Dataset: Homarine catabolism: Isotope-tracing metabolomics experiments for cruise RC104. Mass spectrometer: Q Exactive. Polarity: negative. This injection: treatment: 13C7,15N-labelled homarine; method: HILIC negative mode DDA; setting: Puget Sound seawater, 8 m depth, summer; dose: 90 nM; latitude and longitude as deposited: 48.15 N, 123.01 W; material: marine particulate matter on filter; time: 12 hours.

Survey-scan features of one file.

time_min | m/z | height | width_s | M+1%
5.34 | 61.017 | 1.1e5 | 12 | -
5.39 | 61.001 | 1.5e5 | 9 | -
5.45 | 92.024 | 1.1e5 | 5 | -
5.52 | 61.001 | 1.3e5 | 6 | -
5.62 | 61.000 | 1.4e5 | 24 | -
5.62 | 61.017 | 1.0e5 | 12 | -
5.65 | 214.081 | 1.5e5 | 24 | 16
5.69 | 61.017 | 1.0e5 | 7 | -
5.83 | 106.040 | 1.9e6 | 13 | 4
5.83 | 107.035 | 3.5e5 | 12 | -
5.83 | 91.029 | 1.9e5 | 15 | -
5.83 | 132.055 | 1.7e5 | 15 | -
5.83 | 61.017 | 1.1e5 | 8 | -
5.83 | 105.044 | 1.1e5 | 13 | -
5.83 | 120.055 | 1.1e5 | 13 | -
5.83 | 145.051 | 9.6e4 | 13 | -
6.05 | 214.081 | 1.4e5 | 13 | -
6.07 | 61.001 | 1.2e5 | 15 | -
6.12 | 144.060 | 1.3e5 | 25 | -
6.39 | 214.080 | 1.5e5 | 25 | -
6.47 | 61.001 | 9.6e4 | 5 | -
6.51 | 61.987 | 1.9e6 | 5 | -
6.51 | 91.029 | 1.3e5 | 9 | -
6.54 | 62.996 | 1.5e6 | 60 | -
6.54 | 214.081 | 1.4e5 | 54 | -
6.54 | 164.071 | 1.0e5 | 29 | -
6.58 | 61.995 | 1.6e6 | 12 | -
6.62 | 61.996 | 1.4e5 | 12 | -
6.67 | 91.029 | 1.4e5 | 8 | -
6.67 | 61.115 | 9.4e4 | 5 | -
6.69 | 89.023 | 1.1e6 | 28 | -
6.82 | 61.017 | 1.0e5 | 9 | -
6.84 | 61.995 | 1.5e6 | 8 | -
6.88 | 107.035 | 3.4e5 | 12 | 5
6.88 | 132.055 | 1.8e5 | 13 | 10
6.90 | 91.029 | 2.0e5 | 11 | -
6.90 | 145.051 | 1.2e5 | 8 | -
6.97 | 83.024 | 3.5e5 | 12 | -
6.97 | 81.044 | 2.9e5 | 161 | -
6.97 | 61.001 | 1.2e5 | 17 | -
6.97 | 105.044 | 9.4e4 | 12 | -
7.12 | 61.987 | 1.1e7 | 5 | -
7.12 | 107.035 | 9.7e5 | 5 | -
7.12 | 121.051 | 3.8e5 | 5 | -
7.12 | 82.040 | 2.4e5 | 5 | -
7.12 | 96.959 | 1.7e5 | 68 | -
7.12 | 133.051 | 1.2e5 | 5 | -
7.12 | 122.035 | 1.2e5 | 5 | -
7.12 | 102.055 | 1.2e5 | 207 | -
7.12 | 63.991 | 1.1e5 | 5 | -
7.12 | 136.050 | 1.1e5 | 6 | -
7.12 | 148.050 | 1.1e5 | 4 | -
7.12 | 163.062 | 1.0e5 | 10 | -
7.12 | 131.035 | 1.0e5 | 5 | -
7.19 | 61.000 | 1.1e5 | 16 | -
7.22 | 106.040 | 1.5e6 | 7 | -
7.22 | 132.055 | 2.4e5 | 11 | -
7.22 | 91.029 | 2.1e5 | 7 | -
7.22 | 116.927 | 2.0e5 | 101 | -
7.22 | 92.024 | 1.1e5 | 7 | -
7.22 | 120.055 | 1.1e5 | 12 | -
7.26 | 61.987 | 1.6e6 | 7 | -
7.28 | 61.017 | 1.1e5 | 7 | -
7.34 | 283.130 | 1.7e5 | 25 | 17
7.37 | 61.001 | 1.1e5 | 17 | -
7.42 | 61.987 | 1.7e6 | 8 | -
7.42 | 61.995 | 1.5e6 | 13 | -
7.42 | 62.996 | 1.4e6 | 8 | -
7.45 | 61.115 | 9.7e4 | 10 | -
7.50 | 61.000 | 1.2e5 | 22 | -
7.56 | 62.996 | 1.5e6 | 9 | -
7.56 | 214.081 | 1.4e5 | 39 | -
7.56 | 61.001 | 1.1e5 | 8 | -
7.61 | 61.995 | 1.4e6 | 6 | -
7.72 | 74.992 | 3.0e5 | 44 | -
7.74 | 61.995 | 1.3e6 | 5 | -
7.76 | 100.984 | 1.3e5 | 144 | -
7.78 | 61.987 | 2.1e6 | 17 | -
7.83 | 61.001 | 1.1e5 | 14 | -
7.83 | 159.029 | 9.9e4 | 16 | -
7.85 | 124.990 | 1.7e6 | 16 | 2
7.85 | 116.070 | 1.2e5 | 18 | -
7.87 | 128.034 | 7.7e5 | 20 | 7
7.87 | 178.071 | 1.3e5 | 17 | -
7.87 | 61.000 | 1.2e5 | 6 | -
7.90 | 61.987 | 2.2e6 | 8 | -
7.90 | 74.992 | 3.5e5 | 5 | -
7.95 | 95.979 | 1.2e5 | 221 | -
8.00 | 61.987 | 1.9e6 | 5 | -
8.04 | 61.995 | 1.5e6 | 5 | -
8.09 | 140.964 | 9.9e4 | 65 | -
8.11 | 61.987 | 2.0e6 | 13 | -
8.13 | 214.081 | 1.3e5 | 24 | -
8.15 | 61.001 | 1.1e5 | 12 | -
8.22 | 74.992 | 4.7e5 | 20 | -
8.37 | 145.051 | 1.3e5 | 13 | -
8.37 | 61.001 | 1.1e5 | 7 | -
8.37 | 105.044 | 9.5e4 | 13 | -
8.42 | 136.039 | 1.3e5 | 17 | -
8.49 | 140.964 | 1.4e5 | 36 | -
8.53 | 76.969 | 1.5e5 | 172 | -
8.59 | 61.987 | 2.1e6 | 79 | -
8.59 | 163.895 | 1.2e5 | 7 | -
8.64 | 106.040 | 1.6e6 | 7 | 5
8.64 | 107.035 | 3.9e5 | 7 | -
8.64 | 91.029 | 2.4e5 | 55 | -
8.64 | 132.055 | 2.3e5 | 7 | -
8.64 | 145.051 | 1.5e5 | 4 | -
8.64 | 120.055 | 1.1e5 | 5 | -
8.66 | 61.000 | 1.7e5 | 18 | -
8.68 | 301.683 | 3.3e5 | 53 | -
8.72 | 61.017 | 9.5e4 | 11 | -
8.74 | 82.040 | 1.1e5 | 12 | -
8.74 | 92.024 | 1.1e5 | 12 | -
8.74 | 82.028 | 1.1e5 | 11 | -
8.74 | 65.013 | 9.9e4 | 12 | -
8.76 | 178.843 | 2.0e5 | 41 | -
8.76 | 61.115 | 1.4e5 | 7 | -
8.78 | 80.915 | 1.3e7 | 51 | -
8.78 | 140.918 | 2.5e6 | 55 | -
8.78 | 299.685 | 1.1e5 | 51 | -
8.80 | 78.918 | 9.8e6 | 52 | -
8.80 | 62.996 | 2.2e6 | 202 | -
8.80 | 180.841 | 2.0e5 | 37 | -
8.80 | 214.080 | 1.3e5 | 10 | -
8.83 | 61.995 | 2.5e6 | 101 | -
8.83 | 61.000 | 1.7e5 | 6 | -
8.83 | 61.017 | 1.5e5 | 6 | -
8.83 | 76.990 | 1.2e5 | 48 | -
8.83 | 264.736 | 9.7e4 | 16 | -
8.85 | 142.916 | 2.5e6 | 54 | 1
8.85 | 150.041 | 2.1e5 | 15 | -
8.85 | 306.678 | 1.0e5 | 54 | -
8.87 | 303.681 | 3.9e5 | 53 | -
8.87 | 214.081 | 1.4e5 | 6 | -
8.95 | 224.762 | 1.7e5 | 57 | -
8.95 | 61.017 | 9.8e4 | 8 | -
8.99 | 155.001 | 1.8e5 | 41 | -
8.99 | 61.001 | 1.7e5 | 9 | -
8.99 | 302.682 | 9.9e4 | 54 | -
9.05 | 184.822 | 2.2e5 | 68 | -
9.05 | 61.115 | 1.2e5 | 17 | -
9.07 | 145.051 | 1.3e5 | 9 | -
9.09 | 182.824 | 4.7e5 | 66 | -
9.09 | 107.035 | 2.9e5 | 10 | -
9.12 | 305.679 | 2.2e5 | 51 | -
9.14 | 180.826 | 2.3e5 | 65 | -
9.14 | 214.081 | 1.6e5 | 13 | -
9.18 | 61.000 | 1.7e5 | 25 | -
9.18 | 132.983 | 1.6e5 | 25 | -
9.18 | 102.055 | 9.6e4 | 47 | -
9.20 | 222.764 | 2.3e5 | 55 | -
9.20 | 61.115 | 1.4e5 | 10 | -
9.22 | 304.680 | 1.2e5 | 56 | -
9.28 | 106.040 | 2.1e6 | 10 | 4
9.28 | 107.035 | 5.0e5 | 5 | -
9.28 | 109.039 | 4.4e5 | 10 | -
9.28 | 132.055 | 3.2e5 | 10 | -
9.28 | 91.029 | 3.0e5 | 10 | 8
9.28 | 145.051 | 1.9e5 | 5 | -
9.28 | 120.055 | 1.5e5 | 5 | -
9.28 | 92.024 | 1.3e5 | 6 | -
9.28 | 105.044 | 1.2e5 | 5 | -
9.28 | 134.035 | 1.2e5 | 5 | -
9.28 | 136.050 | 1.0e5 | 10 | -
9.28 | 131.035 | 1.0e5 | 5 | -
9.28 | 150.066 | 9.5e4 | 5 | -
9.30 | 166.053 | 3.1e5 | 31 | -
9.32 | 61.001 | 1.1e5 | 10 | -
9.32 | 220.766 | 9.9e4 | 56 | -
9.34 | 294.688 | 2.8e5 | 45 | -
9.34 | 296.686 | 2.5e5 | 46 | -
9.34 | 132.983 | 1.7e5 | 21 | -
9.37 | 214.080 | 1.3e5 | 16 | -
9.37 | 61.017 | 1.1e5 | 14 | -
9.41 | 74.992 | 9.6e5 | 106 | 13
9.43 | 90.970 | 4.0e5 | 127 | -
9.47 | 257.733 | 1.1e5 | 14 | -
9.53 | 214.081 | 1.3e5 | 29 | 17
9.55 | 114.055 | 1.1e5 | 16 | -
9.58 | 197.807 | 3.6e5 | 31 | -
9.58 | 195.810 | 2.9e5 | 31 | -
9.58 | 206.788 | 1.0e5 | 13 | -
9.60 | 152.995 | 1.5e5 | 49 | -
9.62 | 209.948 | 4.4e5 | 17 | 14
9.62 | 199.804 | 1.8e5 | 27 | -
9.70 | 182.929 | 8.6e5 | 25 | -
9.70 | 134.893 | 3.8e5 | 109 | -
9.70 | 184.926 | 3.5e5 | 28 | 9
9.72 | 136.890 | 1.3e5 | 55 | -
9.72 | 61.017 | 1.0e5 | 5 | -
9.79 | 134.865 | 9.6e4 | 106 | -
9.79 | 183.930 | 9.6e4 | 26 | -
9.81 | 167.836 | 1.4e5 | 104 | -
9.82 | 61.017 | 1.1e5 | 6 | -
9.84 | 132.867 | 3.0e5 | 106 | -
9.84 | 169.833 | 1.2e5 | 38 | -
9.86 | 176.836 | 2.3e5 | 23 | -
9.88 | 61.115 | 1.0e5 | 4 | -
9.90 | 172.841 | 2.7e5 | 23 | -
9.92 | 174.838 | 3.7e5 | 23 | 11
9.95 | 107.035 | 3.0e5 | 14 | -
9.95 | 145.051 | 1.7e5 | 8 | -
9.95 | 131.035 | 1.0e5 | 8 | -
9.97 | 61.001 | 1.5e5 | 22 | -
9.99 | 289.069 | 9.6e4 | 19 | -
10.00 | 61.987 | 2.1e6 | 23 | -
10.04 | 61.995 | 1.4e6 | 5 | -
10.04 | 61.017 | 1.7e5 | 5 | -
10.10 | 94.924 | 3.8e5 | 21 | -
10.12 | 155.001 | 2.1e5 | 48 | -
10.12 | 61.115 | 1.1e5 | 23 | -
10.20 | 212.939 | 1.3e5 | 16 | 18
10.20 | 145.051 | 1.2e5 | 14 | -
10.35 | 94.924 | 4.6e5 | 23 | -
10.35 | 127.050 | 1.0e5 | 14 | -
10.35 | 142.972 | 9.6e4 | 18 | -
10.37 | 92.927 | 6.8e5 | 55 | -
10.37 | 74.939 | 1.4e5 | 47 | -
10.37 | 61.000 | 1.4e5 | 27 | -
10.39 | 87.971 | 1.3e5 | 28 | -
10.48 | 248.051 | 1.4e5 | 54 | 15
10.50 | 70.945 | 7.3e5 | 43 | -
10.50 | 72.942 | 6.6e5 | 42 | -
10.52 | 167.012 | 1.1e5 | 52 | -
10.59 | 94.924 | 4.4e5 | 7 | -
10.59 | 146.866 | 2.8e5 | 59 | -
10.59 | 289.069 | 2.0e5 | 19 | 14
10.63 | 61.987 | 6.6e6 | 64 | -
10.65 | 94.924 | 4.5e5 | 19 | -
10.65 | 144.869 | 2.6e5 | 60 | -
10.65 | 217.048 | 1.4e5 | 18 | 10
10.65 | 61.001 | 9.7e4 | 5 | -
10.67 | 61.017 | 1.1e5 | 17 | -
10.70 | 61.001 | 1.4e5 | 16 | -
10.70 | 92.024 | 1.0e5 | 11 | -
10.73 | 117.018 | 1.2e5 | 58 | -
10.75 | 133.886 | 2.4e5 | 52 | -
10.77 | 128.899 | 1.6e5 | 60 | -
10.80 | 155.910 | 1.9e6 | 91 | 12
10.80 | 110.925 | 1.2e6 | 74 | -
10.80 | 112.922 | 8.8e5 | 71 | 12
10.80 | 92.927 | 5.6e5 | 11 | -
10.80 | 126.902 | 2.3e5 | 63 | -
10.82 | 159.904 | 3.0e5 | 91 | 11
10.82 | 154.017 | 2.2e5 | 51 | -
10.84 | 130.888 | 7.0e6 | 73 | 11
10.86 | 128.891 | 6.2e6 | 72 | -
10.86 | 61.000 | 1.3e5 | 6 | -
10.88 | 134.882 | 4.3e5 | 69 | 9
10.88 | 245.043 | 3.3e5 | 30 | 7
10.90 | 96.968 | 1.4e7 | 73 | 1
10.90 | 114.919 | 1.4e5 | 64 | -
10.90 | 145.051 | 1.1e5 | 5 | -
10.90 | 130.040 | 1.0e5 | 6 | -
10.92 | 157.907 | 1.5e6 | 91 | 11
10.92 | 135.029 | 1.1e5 | 45 | -
10.96 | 129.892 | 8.2e5 | 71 | -
10.96 | 167.078 | 1.5e5 | 30 | -
10.98 | 111.926 | 1.5e5 | 69 | -
10.98 | 186.882 | 9.7e4 | 32 | 23
11.00 | 224.811 | 1.4e5 | 25 | -
11.02 | 61.995 | 1.6e6 | 27 | -
11.02 | 61.017 | 1.2e5 | 5 | -
11.05 | 226.809 | 1.4e5 | 21 | 24
11.07 | 94.956 | 2.1e5 | 53 | -
11.07 | 88.003 | 1.2e5 | 65 | -
11.08 | 92.959 | 7.4e5 | 80 | -
11.08 | 188.879 | 1.1e5 | 37 | -
11.10 | 215.032 | 1.5e5 | 20 | 9
11.10 | 61.001 | 1.3e5 | 25 | -
11.14 | 162.841 | 1.6e5 | 26 | -
11.14 | 108.936 | 1.6e5 | 50 | -
11.17 | 182.929 | 4.1e5 | 49 | 12
11.17 | 164.838 | 1.3e5 | 20 | -
11.23 | 162.838 | 8.5e5 | 24 | -
11.23 | 160.841 | 7.9e5 | 26 | -
11.23 | 164.835 | 2.5e5 | 18 | -
11.23 | 168.835 | 1.0e5 | 15 | -
11.26 | 197.807 | 5.2e5 | 12 | 2
11.26 | 195.810 | 3.7e5 | 12 | -
11.26 | 170.832 | 1.8e5 | 13 | -
11.26 | 134.864 | 1.6e5 | 103 | -
11.26 | 150.949 | 1.2e5 | 14 | -
11.28 | 145.051 | 1.0e5 | 13 | 12
11.37 | 88.039 | 1.1e5 | 32 | -
11.39 | 214.081 | 1.2e5 | 36 | -
11.41 | 124.006 | 7.5e5 | 15 | 2
11.43 | 92.024 | 1.3e5 | 24 | -
11.46 | 96.976 | 1.3e5 | 20 | -
11.48 | 128.031 | 1.7e5 | 16 | -
11.48 | 134.959 | 1.0e5 | 31 | 17
11.50 | 94.979 | 4.2e6 | 35 | -
11.50 | 76.969 | 2.5e5 | 31 | -
11.50 | 95.979 | 2.1e5 | 31 | 15
11.52 | 133.984 | 1.8e5 | 187 | -
11.54 | 76.990 | 3.4e5 | 192 | -
11.59 | 75.993 | 2.8e5 | 32 | -
11.61 | 74.992 | 2.1e6 | 197 | -
11.61 | 115.002 | 2.7e5 | 44 | -
11.61 | 134.981 | 1.8e5 | 186 | -
11.63 | 61.001 | 1.1e5 | 6 | -
11.68 | 132.983 | 6.9e5 | 186 | -
11.68 | 165.018 | 2.6e5 | 29 | 8
11.68 | 145.061 | 2.5e5 | 16 | 8
11.72 | 190.974 | 1.6e5 | 184 | -
11.76 | 61.001 | 1.0e5 | 9 | -
11.78 | 75.993 | 2.9e5 | 162 | -
11.78 | 121.028 | 1.2e5 | 32 | 9
12.17 | 214.048 | 1.6e5 | 15 | -
12.17 | 214.080 | 1.2e5 | 15 | -
12.17 | 61.001 | 1.1e5 | 9 | -
12.22 | 146.045 | 2.1e6 | 20 | 7
12.22 | 152.059 | 2.8e5 | 19 | -
12.22 | 128.034 | 1.9e5 | 22 | 7
12.23 | 151.062 | 3.1e5 | 20 | -
12.23 | 61.017 | 9.4e4 | 10 | -
12.25 | 102.055 | 2.8e5 | 20 | -
12.25 | 147.042 | 1.9e5 | 19 | 13
12.25 | 186.025 | 1.8e5 | 22 | 9
12.36 | 61.000 | 1.3e5 | 9 | -
12.38 | 317.054 | 2.8e5 | 18 | 9
12.44 | 145.051 | 1.3e5 | 4 | -
12.48 | 214.081 | 1.3e5 | 21 | -
12.70 | 214.081 | 1.2e5 | 9 | -
12.70 | 145.051 | 1.2e5 | 12 | -
12.70 | 61.001 | 1.0e5 | 10 | -
12.77 | 132.029 | 1.4e5 | 24 | -
12.82 | 117.018 | 2.0e5 | 20 | -
12.82 | 61.000 | 1.1e5 | 19 | -
12.96 | 214.081 | 1.2e5 | 16 | -
12.99 | 61.987 | 1.4e6 | 14 | -
13.06 | 61.001 | 1.2e5 | 10 | -
13.11 | 120.055 | 9.9e4 | 7 | -
13.13 | 61.987 | 1.4e6 | 10 | -
13.13 | 61.000 | 1.2e5 | 9 | -
13.21 | 214.081 | 1.2e5 | 10 | -
13.30 | 61.001 | 1.2e5 | 13 | -
13.34 | 165.018 | 2.4e5 | 18 | -
13.36 | 61.000 | 1.4e5 | 10 | -
13.36 | 145.051 | 1.2e5 | 11 | -
13.36 | 61.115 | 1.0e5 | 26 | -
13.40 | 148.961 | 3.1e5 | 186 | -
13.40 | 61.017 | 1.0e5 | 14 | -
13.49 | 61.987 | 1.6e6 | 24 | -
13.51 | 61.001 | 1.5e5 | 18 | -
13.51 | 145.051 | 1.3e5 | 7 | -
13.54 | 214.080 | 1.4e5 | 20 | -
13.54 | 100.984 | 1.0e5 | 140 | -
13.56 | 61.115 | 9.6e4 | 9 | -
13.60 | 206.952 | 1.4e5 | 117 | -
13.60 | 100.984 | 9.9e4 | 52 | -
13.68 | 214.081 | 1.7e5 | 16 | -
13.71 | 133.013 | 2.4e5 | 26 | 9
13.79 | 61.001 | 1.2e5 | 5 | -
13.79 | 145.051 | 1.1e5 | 17 | -
13.92 | 140.964 | 1.4e5 | 186 | -
13.96 | 214.081 | 1.4e5 | 8 | -
14.05 | 90.970 | 1.8e6 | 193 | -
14.05 | 61.115 | 1.1e5 | 9 | -
14.07 | 214.081 | 2.0e5 | 19 | -
14.09 | 61.017 | 1.2e5 | 7 | -
14.09 | 141.000 | 1.1e5 | 64 | -
14.13 | 213.074 | 2.9e5 | 118 | -
14.13 | 61.017 | 1.4e5 | 13 | -
14.22 | 61.115 | 1.2e5 | 16 | -
14.26 | 61.001 | 1.6e5 | 12 | -
14.27 | 132.056 | 2.8e5 | 16 | -
14.29 | 214.080 | 1.6e5 | 19 | 20
14.35 | 98.965 | 1.5e5 | 5 | -
14.37 | 61.987 | 2.5e6 | 26 | -
14.41 | 61.001 | 2.7e5 | 3 | -
14.43 | 61.987 | 2.8e6 | 5 | -
14.45 | 106.040 | 2.1e6 | 9 | -
14.45 | 83.024 | 6.4e5 | 4 | -
14.45 | 65.013 | 3.4e5 | 10 | -
14.45 | 91.029 | 3.3e5 | 11 | -
14.45 | 68.013 | 2.5e5 | 10 | -
14.45 | 92.024 | 2.2e5 | 7 | -
14.45 | 98.965 | 2.2e5 | 14 | -
14.45 | 82.040 | 1.5e5 | 3 | -
14.45 | 134.035 | 1.1e5 | 5 | -
14.45 | 131.035 | 1.0e5 | 4 | -
14.46 | 96.975 | 7.5e5 | 7 | -
14.46 | 118.941 | 6.1e5 | 36 | -
14.46 | 302.024 | 2.0e5 | 12 | -
14.48 | 136.939 | 3.1e6 | 36 | 12
14.48 | 82.028 | 1.6e5 | 10 | -
14.48 | 148.050 | 1.5e5 | 8 | -
14.48 | 122.035 | 1.2e5 | 6 | -
14.49 | 61.995 | 7.2e6 | 33 | -
14.49 | 62.996 | 5.2e6 | 35 | -
14.49 | 96.941 | 7.8e5 | 10 | -
14.49 | 96.712 | 4.5e5 | 8 | -
14.49 | 215.074 | 3.1e5 | 49 | -
14.49 | 61.036 | 2.6e5 | 5 | -
14.51 | 152.917 | 1.0e6 | 35 | -
14.51 | 61.115 | 6.9e5 | 6 | -
14.51 | 232.874 | 6.2e5 | 24 | -
14.51 | 96.870 | 4.6e5 | 13 | -
